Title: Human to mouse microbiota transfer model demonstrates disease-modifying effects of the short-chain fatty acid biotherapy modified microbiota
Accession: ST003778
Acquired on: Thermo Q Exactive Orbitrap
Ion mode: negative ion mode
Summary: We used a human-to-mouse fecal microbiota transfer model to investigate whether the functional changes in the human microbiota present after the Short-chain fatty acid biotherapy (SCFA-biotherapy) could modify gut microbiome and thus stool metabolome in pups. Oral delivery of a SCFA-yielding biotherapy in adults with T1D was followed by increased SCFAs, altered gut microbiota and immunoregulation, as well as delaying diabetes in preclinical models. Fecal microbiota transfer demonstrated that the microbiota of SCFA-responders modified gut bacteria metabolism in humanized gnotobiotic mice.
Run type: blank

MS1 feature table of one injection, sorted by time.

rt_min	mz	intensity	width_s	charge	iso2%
16.49	233.1545	6.6e4	8	-	-
16.49	162.9408	4.9e4	6	-	-
16.51	239.8623	9.6e4	34	-	-
16.51	566.6962	8.7e4	37	-	-
16.51	220.8758	7.6e4	25	-	-
16.51	582.7548	5.8e4	25	-	-
16.51	171.1389	5.8e4	34	-	-
16.51	88.0402	5.7e4	72	-	-
16.51	119.9608	5.5e4	13	-	-
16.51	280.8748	5.3e4	7	-	-
16.51	554.6730	4.6e4	7	-	-
16.53	600.7276	1.1e5	34	-	-
16.53	460.8165	8.5e4	9	-	-
16.53	640.6822	8.5e4	21	-	-
16.53	796.5721	8.1e4	7	-	-
16.53	129.0919	5.8e4	70	-	-
16.53	236.8933	5.7e4	7	-	-
16.53	253.1191	5.3e4	7	-	-
16.54	514.7123	1.1e5	65	-	-
16.54	537.7291	9.5e4	35	-	-
16.54	194.9365	8.9e4	21	-	-
16.54	284.2672	6.4e4	33	-	-
16.54	129.0192	6.3e4	10	-	-
16.54	103.0147	5.2e4	16	-	-
16.56	720.6644	1.0e5	40	-	-
16.56	178.9340	9.5e4	117	-	-
16.56	552.6763	9.0e4	11	-	-
16.56	567.6943	8.6e4	19	-	-
16.56	150.9468	8.1e4	11	-	-
16.56	91.0219	5.6e4	6	-	-
16.56	87.0086	5.5e4	5	-	-
16.57	299.8645	1.1e5	33	-	-
16.57	220.8784	7.5e4	12	-	-
16.57	258.8933	7.2e4	43	-	-
16.57	135.0309	4.1e4	9	-	-
16.59	183.9345	9.7e4	21	-	-
16.59	482.7984	8.7e4	61	-	-
16.59	216.9068	8.6e4	65	-	-
16.59	617.6731	7.5e4	11	-	-
16.59	260.8909	7.2e4	39	-	-
16.59	172.8813	6.6e4	15	-	-
16.59	451.2955	5.2e4	8	-	-
16.60	172.9091	8.1e4	34	-	-
16.60	356.8171	7.3e4	20	-	-
16.60	434.7347	7.1e4	35	-	-
16.60	202.9010	5.8e4	35	-	-
16.62	236.8857	1.1e5	20	-	-
16.62	698.6846	1.0e5	20	-	-
16.62	798.6389	7.1e4	13	-	-
16.62	487.7501	7.0e4	13	-	-
16.63	394.7763	1.1e5	34	-	-
16.63	176.9095	8.7e4	57	-	-
16.63	650.5943	8.1e4	11	-	-
16.63	136.9225	6.7e4	43	-	-
16.65	696.6171	1.1e5	67	-	-
16.65	614.6369	1.0e5	34	-	-
16.65	734.5727	9.4e4	40	-	-
16.65	163.9505	8.7e4	45	-	-
16.65	547.7177	7.5e4	17	-	-
16.65	530.6871	6.7e4	31	-	-
16.65	228.8475	6.6e4	20	-	-
16.65	310.7935	6.3e4	16	-	-
16.66	362.8596	1.1e5	44	-	-
16.66	622.7085	9.9e4	32	-	-
16.66	378.7951	9.9e4	50	-	-
16.66	714.5911	8.7e4	29	-	-
16.66	836.5951	7.1e4	27	-	-
16.66	195.9416	7.0e4	24	-	-
16.66	587.7051	7.0e4	7	-	-
16.66	597.3847	6.7e4	34	-	-
16.66	504.7806	6.3e4	56	-	-
16.68	179.9291	1.0e5	23	-	-
16.68	517.7136	9.8e4	14	-	-
16.68	774.5932	9.1e4	23	-	-
16.68	568.6510	6.3e4	8	-	-
16.68	157.0868	6.3e4	11	-	-
16.68	100.0401	6.3e4	7	-	-
16.68	92.0653	6.2e4	29	-	-
16.68	96.9846	6.2e4	8	-	-
16.68	292.8104	6.1e4	8	-	-
16.68	143.0712	4.9e4	9	-	-
16.68	129.0191	4.8e4	7	-	-
16.68	100.9727	4.6e4	7	-	-
16.70	712.5929	1.1e5	43	-	-
16.70	123.9803	1.1e5	27	-	-
16.70	375.7758	1.0e5	9	-	-
16.70	174.9228	1.0e5	36	-	-
16.70	528.7399	8.7e4	7	-	-
16.70	284.8854	7.8e4	61	-	-
16.70	220.8753	6.9e4	24	-	-
16.70	478.7568	6.8e4	16	-	-
16.70	539.7288	6.0e4	7	-	-
16.70	129.0918	5.7e4	20	-	-
16.70	201.9451	5.2e4	10	-	-
16.71	134.9158	1.1e5	57	-	-
16.71	453.3339	9.8e4	54	-	-
16.71	159.9651	9.4e4	15	-	-
16.71	239.8859	7.8e4	39	-	-
16.71	460.8172	5.1e4	8	-	-
16.71	220.1781	4.7e4	12	-	-
16.73	236.9002	1.0e5	16	-	-
16.73	233.1543	6.8e4	13	-	-
16.73	552.6762	6.7e4	7	-	-
16.73	858.5735	6.3e4	7	-	-
16.73	198.9360	6.0e4	9	-	-
16.73	239.1395	6.0e4	9	-	-
16.73	128.0715	5.2e4	7	-	-
16.74	238.8980	1.2e5	46	-	-
16.74	540.7268	9.0e4	48	-	-
16.74	155.9186	6.9e4	9	-	-
16.76	738.6376	9.5e4	30	-	-
16.76	138.9467	6.8e4	11	-	-
16.76	162.9401	6.6e4	34	-	-
16.76	154.9099	6.3e4	7	-	-
16.76	834.5295	6.0e4	16	-	-
16.77	716.4712	8.4e4	72	-	-
16.77	269.0452	6.8e4	13	-	-
16.77	578.6805	6.4e4	9	-	-
16.77	228.8475	5.7e4	7	-	-
16.79	575.6832	1.1e5	10	-	-
16.79	174.9497	9.0e4	89	-	-
16.79	650.5946	6.6e4	7	-	-
16.79	555.7045	6.5e4	6	-	-
16.79	261.1371	5.7e4	68	-	-
16.79	162.9416	4.2e4	28	-	-
16.80	385.2334	1.1e5	21	-	-
16.80	90.9356	9.2e4	60	-	-
16.80	217.9190	8.4e4	49	-	-
16.80	362.7957	6.4e4	13	-	-
16.80	295.2272	6.3e4	29	-	-
16.80	115.0035	6.0e4	7	-	-
16.80	187.0972	5.4e4	15	-	-
16.82	161.9448	7.6e4	102	-	-
16.82	605.6830	7.6e4	8	-	-
16.82	150.9468	6.9e4	15	-	-
16.82	780.5995	5.9e4	8	-	-
16.82	577.6855	5.5e4	8	-	-
16.82	201.9066	5.4e4	9	-	-
16.82	101.9888	4.8e4	134	-	-
16.84	190.8823	6.1e4	28	-	-
16.84	358.7794	5.7e4	9	-	-
16.84	116.9922	4.7e4	13	-	-
16.84	155.9185	4.1e4	14	-	-
16.85	139.9925	8.6e4	30	-	-
16.85	552.6761	7.5e4	19	-	-
16.85	236.8284	6.2e4	18	-	-
16.85	244.8931	6.0e4	25	-	-
16.85	451.3607	5.8e4	21	-	-
16.85	260.9197	5.7e4	21	-	-
16.85	284.2672	5.3e4	25	-	-
16.85	490.2327	4.6e4	9	-	-
16.85	459.7443	4.3e4	14	-	-
16.87	660.6618	1.1e5	39	-	-
16.87	235.1209	7.8e4	41	-	-
16.87	270.8481	5.9e4	9	-	-
16.87	617.6692	4.7e4	11	-	-
16.88	528.7399	1.1e5	13	-	-
16.88	760.6159	7.5e4	11	-	-
16.88	567.6947	6.1e4	11	-	-
16.88	220.8775	5.8e4	23	-	-
16.88	94.9905	5.2e4	17	-	-
16.88	139.9605	4.8e4	10	-	-
16.90	160.9756	1.1e5	9	-	-
16.90	548.7178	6.5e4	13	-	-
16.90	698.6885	6.0e4	4	-	-
16.90	236.8204	5.9e4	10	-	-
16.90	119.9609	4.7e4	12	-	-
16.91	356.8170	7.9e4	11	-	-
16.91	272.8272	6.1e4	13	-	-
16.91	297.2431	5.1e4	20	-	-
16.91	198.9535	4.7e4	6	-	-
16.93	202.9396	1.0e5	92	-	-
16.93	182.9228	4.4e4	21	-	-
16.93	143.0712	4.3e4	12	-	-
16.95	774.5948	8.4e4	5	-	-
16.95	139.9866	7.2e4	9	-	-
16.95	640.6829	7.1e4	18	-	-
16.95	258.8934	5.4e4	13	-	-
16.95	135.0448	5.0e4	8	-	-
16.96	525.2076	6.6e4	20	-	-
16.96	539.7294	5.8e4	7	-	-
16.96	124.0014	5.0e4	9	-	-
16.96	100.0402	3.6e4	101	-	-
16.98	117.9546	1.1e5	85	-	-
16.98	560.7044	8.3e4	61	-	-
16.98	90.9741	6.1e4	20	-	-
16.98	233.1544	5.0e4	40	-	-
16.98	718.5942	5.0e4	7	-	-
16.98	172.8814	4.4e4	20	-	-
16.98	370.8044	3.5e4	8	-	-
16.98	439.7737	3.3e4	9	-	-
16.99	182.9393	5.5e4	16	-	-
16.99	96.9847	5.3e4	117	-	-
16.99	223.7978	4.4e4	6	-	-
16.99	529.7394	4.2e4	11	-	-
16.99	140.9724	4.0e4	8	-	-
16.99	111.0197	3.6e4	21	-	-
17.02	498.7373	1.0e5	57	-	-
17.02	338.8434	9.7e4	97	-	-
17.02	220.1464	7.0e4	40	-	-
17.02	460.7792	4.1e4	21	-	-
17.02	222.9233	4.0e4	33	-	-
17.02	205.1596	3.4e4	24	-	-
17.04	228.2047	5.3e4	19	-	-
17.04	185.1055	5.0e4	39	-	-
17.04	151.0398	4.6e4	23	-	-
17.04	554.6731	4.5e4	10	-	-
17.04	478.7588	4.2e4	21	-	-
17.04	356.8165	4.2e4	14	-	-
17.04	198.9299	3.7e4	7	-	-
17.04	206.0456	3.5e4	9	-	-
17.04	166.9364	3.2e4	8	-	-
17.05	133.0139	9.8e4	51	-	-
17.05	559.7047	6.6e4	12	-	-
17.05	144.9811	4.4e4	14	-	-
17.05	144.9696	3.9e4	9	-	-
17.05	138.0559	3.7e4	14	-	-
17.07	239.1396	4.7e4	12	-	-
17.07	780.5989	3.5e4	20	-	-
17.07	253.1192	3.5e4	12	-	-
17.09	482.7339	6.0e4	29	-	-
17.09	206.9111	5.0e4	58	-	-
17.09	115.0036	4.2e4	31	-	-
17.09	682.6406	3.9e4	8	-	-
17.09	160.0404	3.2e4	11	-	-
17.10	235.1211	5.3e4	12	-	-
17.10	597.6947	5.2e4	12	-	-
17.10	490.7506	4.0e4	12	-	-
17.10	451.2954	3.4e4	35	-	-
17.10	130.0509	3.0e4	161	-	-
17.12	508.7310	6.1e4	12	-	-
17.13	160.9632	1.2e5	9	-	-
17.13	187.0973	4.5e4	11	-	-
17.13	173.9204	3.5e4	20	-	-
17.13	140.9711	2.9e4	18	-	-
17.15	102.0559	6.8e4	19	-	-
17.15	476.7506	6.4e4	25	-	-
17.15	718.5979	5.2e4	16	-	-
17.15	141.0193	4.4e4	67	-	-
17.15	566.6984	3.7e4	9	-	-
17.16	590.7070	5.4e4	15	-	-
17.16	618.6481	5.3e4	25	-	-
17.16	157.0505	4.9e4	25	-	-
17.16	220.8782	3.7e4	17	-	-
17.16	834.5304	3.5e4	7	-	-
17.16	167.0574	3.5e4	6	-	-
17.16	238.1084	3.3e4	9	-	-
17.16	118.9513	3.2e4	20	-	-
17.18	400.7884	7.4e4	21	-	-
17.18	262.8776	4.2e4	45	-	-
17.18	212.0750	3.4e4	8	-	-
17.18	199.1337	3.4e4	10	-	-
17.18	651.6774	3.0e4	6	-	-
17.20	134.9254	9.8e4	13	-	-
17.20	269.0454	4.2e4	31	-	-
17.20	214.8324	3.9e4	24	-	-
17.20	154.0872	3.6e4	12	-	-
17.20	581.6824	3.3e4	6	-	-
17.21	539.7282	5.1e4	12	-	-
17.21	145.9787	4.7e4	43	-	-
17.21	181.0613	3.6e4	14	-	-
17.23	589.7077	5.7e4	14	-	-
17.23	489.7517	5.0e4	22	-	-
17.23	439.7720	4.6e4	14	-	-
17.23	492.7494	3.2e4	4	-	-
17.23	146.9795	3.0e4	6	-	-
17.24	114.9362	8.7e4	141	-	-
17.24	680.6374	8.5e4	42	-	-
17.24	182.9240	3.2e4	17	-	-
17.24	132.9841	3.1e4	10	-	-
17.24	650.6746	3.1e4	4	-	-
17.26	163.9506	4.6e4	8	-	-
17.26	531.7437	3.9e4	8	-	-
17.26	782.5969	3.7e4	6	-	-
17.26	220.1787	3.5e4	148	-	-
17.26	249.1491	3.3e4	11	-	-
17.26	172.9096	3.3e4	22	-	-
17.27	501.7381	5.7e4	16	-	-
17.27	533.2520	5.6e4	5	-	-
17.27	559.7041	4.1e4	9	-	-
17.27	107.9340	3.9e4	20	-	-
17.27	138.9703	3.6e4	22	-	-
17.27	124.0015	2.9e4	7	-	-
17.29	500.7352	7.4e4	42	-	-
17.29	512.7291	4.5e4	10	-	-
17.29	543.7277	2.9e4	7	-	-
17.30	642.6892	7.4e4	17	-	-
17.30	582.6849	6.1e4	32	-	-
17.30	160.9310	5.4e4	13	-	-
17.30	519.7172	4.1e4	13	-	-
17.30	561.7034	3.5e4	23	-	-
17.30	466.7598	3.1e4	18	-	-
17.32	586.7006	3.7e4	26	-	-
17.32	676.6812	3.4e4	8	-	-
17.32	253.1193	3.2e4	84	-	-
17.32	792.6073	3.1e4	5	-	-
17.34	139.9711	4.6e4	12	-	-
17.34	764.6248	3.6e4	7	-	-
17.34	138.0560	3.5e4	81	-	-
17.35	602.6749	4.4e4	19	-	-
17.35	682.6338	4.2e4	7	-	-
17.37	160.9632	6.9e4	6	-	-
17.37	94.9868	4.6e4	34	-	-
17.37	444.7705	4.4e4	40	-	-
17.37	478.7463	3.7e4	13	-	-
17.37	565.7101	3.4e4	23	-	-
17.37	119.0501	3.2e4	201	-	-
17.37	261.1495	3.1e4	13	-	-
17.37	117.0556	3.0e4	68	-	-
17.37	534.7458	3.0e4	11	-	-
17.38	686.6518	3.7e4	20	-	-
17.38	511.7283	3.7e4	17	-	-
17.38	626.7140	3.7e4	19	-	-
17.38	786.6006	3.4e4	6	-	-
17.38	461.7540	3.1e4	14	-	-
17.40	664.6610	6.3e4	31	-	-
17.40	450.7587	5.4e4	27	-	-
17.40	94.9700	5.1e4	21	-	-
17.40	686.6464	5.0e4	23	-	-
17.40	545.7299	3.1e4	19	-	-
17.40	111.0199	3.1e4	151	-	-
17.40	824.5599	3.1e4	12	-	-
17.42	542.7294	9.0e4	23	-	-
17.42	592.6939	3.9e4	9	-	-
17.42	504.7460	3.6e4	11	-	-
17.42	566.7068	3.5e4	9	-	-
17.42	714.6269	3.2e4	9	-	-
17.43	503.7412	5.2e4	9	-	-
17.43	384.8141	4.1e4	34	-	-
17.43	520.7217	4.1e4	8	-	-
17.43	556.7231	4.1e4	14	-	-
17.45	160.9632	5.1e4	7	-	-
17.45	553.7175	3.4e4	13	-	-
17.46	495.7545	4.5e4	23	-	-
17.46	642.6836	4.4e4	8	-	-
17.46	427.7972	4.3e4	12	-	-
17.46	604.6971	4.2e4	9	-	-
17.48	564.7108	9.3e4	29	-	-
17.48	98.0246	3.3e4	33	-	-
17.48	455.7787	3.3e4	14	-	-
17.48	144.0665	2.9e4	33	-	-
17.49	116.9727	4.3e4	10	-	-
17.49	566.7140	3.5e4	6	-	-
17.49	431.7786	3.4e4	13	-	-
17.49	160.9716	3.1e4	9	-	-
17.49	155.1077	3.0e4	70	-	-
17.49	614.6781	3.0e4	8	-	-
17.49	453.7669	3.0e4	19	-	-
17.49	698.6520	2.9e4	5	-	-
17.51	482.7630	9.3e4	36	-	-
17.51	606.6956	4.2e4	13	-	-
17.51	492.7470	4.0e4	16	-	-
17.53	460.7729	5.6e4	21	-	-
17.54	362.8210	7.4e4	34	-	-
17.54	484.7589	6.7e4	27	-	-
17.54	434.7849	5.5e4	23	-	-
17.54	670.6744	4.5e4	23	-	-
17.54	520.7277	3.7e4	9	-	-
17.54	549.7377	3.5e4	11	-	-
17.54	649.6859	3.4e4	9	-	-
17.54	266.9136	3.3e4	47	-	-
17.54	94.9737	3.2e4	7	-	-
17.54	445.7788	3.1e4	16	-	-
17.56	373.8152	4.7e4	26	-	-
17.56	378.8258	3.8e4	4	-	-
17.56	488.8077	3.7e4	25	-	-
17.56	168.0500	2.9e4	69	-	-
17.57	542.7209	5.9e4	15	-	-
17.57	579.7276	3.4e4	11	-	-
17.57	496.7597	3.1e4	15	-	-
17.59	648.6855	6.2e4	26	-	-
17.59	240.9217	4.9e4	55	-	-
17.59	487.7673	4.1e4	22	-	-
17.59	546.7301	3.2e4	27	-	-
17.59	792.6109	3.1e4	12	-	-
17.61	548.7369	9.4e4	27	-	-
17.62	320.8344	7.4e4	22	-	-
17.62	423.7905	5.6e4	17	-	-
17.62	632.7102	5.5e4	29	-	-
17.62	504.7531	3.9e4	23	-	-
17.62	383.8150	3.8e4	17	-	-
17.62	393.8120	3.8e4	24	-	-
17.62	476.7720	3.8e4	17	-	-
17.64	448.7891	8.5e4	29	-	-
17.64	365.8277	6.8e4	27	-	-
17.64	435.7951	4.8e4	11	-	-
17.64	388.8513	3.8e4	12	-	-
17.64	328.8495	3.3e4	21	-	-
17.64	376.8241	2.9e4	7	-	-
17.64	528.7483	2.9e4	11	-	-
17.65	588.7260	4.0e4	29	-	-
17.67	516.3296	4.6e4	77	-	-
17.67	288.8967	4.4e4	24	-	-
17.67	654.7005	4.2e4	27	-	-
17.67	321.8475	3.8e4	31	-	-
17.67	590.7230	3.6e4	19	-	-
17.67	650.6841	3.6e4	21	-	-
17.67	479.7804	3.6e4	23	-	-
17.67	429.8044	3.5e4	18	-	-
17.67	113.0355	3.2e4	59	-	-
